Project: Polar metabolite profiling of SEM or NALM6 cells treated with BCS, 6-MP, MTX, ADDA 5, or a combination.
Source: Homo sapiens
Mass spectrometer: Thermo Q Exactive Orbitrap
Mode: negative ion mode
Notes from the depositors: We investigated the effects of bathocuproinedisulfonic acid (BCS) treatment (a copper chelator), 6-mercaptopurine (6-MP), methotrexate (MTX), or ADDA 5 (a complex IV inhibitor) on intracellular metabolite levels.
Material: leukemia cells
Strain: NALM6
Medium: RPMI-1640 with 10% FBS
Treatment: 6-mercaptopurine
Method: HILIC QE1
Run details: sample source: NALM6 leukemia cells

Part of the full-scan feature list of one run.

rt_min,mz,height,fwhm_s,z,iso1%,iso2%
14.64,191.020,4.8e5,7,-,-,-
14.64,232.925,3.8e5,4,-,-,-
14.78,229.977,1.1e6,7,1,8,4
14.81,170.010,2.7e6,7,1,6,-
14.81,185.987,8.7e5,10,-,-,-
14.83,154.981,3.8e5,41,-,-,-
14.86,80.965,1.5e6,18,-,-,-
14.86,99.009,9.9e5,31,-,-,-
14.86,129.031,8.2e5,33,-,-,-
14.86,96.970,6.4e5,28,-,-,-
14.86,86.025,4.5e5,36,-,-,-
14.89,98.025,4.8e5,61,-,-,-
14.89,83.025,4.7e5,34,-,-,-
14.92,129.020,2.7e6,41,-,-,-
14.92,101.025,1.2e6,26,1,4,-
14.92,111.009,1.1e6,25,1,7,-
14.92,89.025,1.1e6,29,-,-,-
14.92,166.015,8.8e5,28,-,-,-
14.92,87.009,8.3e5,29,-,-,-
14.92,191.020,8.1e5,28,-,-,-
14.92,95.980,4.4e5,26,-,-,-
14.92,254.016,4.1e5,8,-,-,-
14.92,163.025,4.0e5,34,-,-,-
15.00,381.971,2.2e6,9,1,10,8
15.02,390.032,7.6e5,8,1,17,-
15.03,105.019,2.6e6,62,-,-,-
15.03,88.988,2.2e6,41,-,-,-
15.03,136.041,1.1e6,72,-,-,-
15.03,117.019,1.0e6,29,-,-,-
15.03,137.036,6.5e5,41,-,-,-
15.03,74.025,5.0e5,34,-,-,-
15.03,100.986,4.3e5,29,-,-,-
15.16,88.004,1.0e6,41,-,-,-
15.16,103.004,8.0e5,5,-,-,-
15.19,170.010,4.9e6,13,1,5,-
15.19,426.955,3.8e6,3,1,18,8
15.19,335.017,3.1e6,12,-,-,-
15.19,138.020,2.5e6,59,-,-,-
15.19,381.970,2.2e6,3,-,-,-
15.19,322.981,1.8e6,3,1,13,9
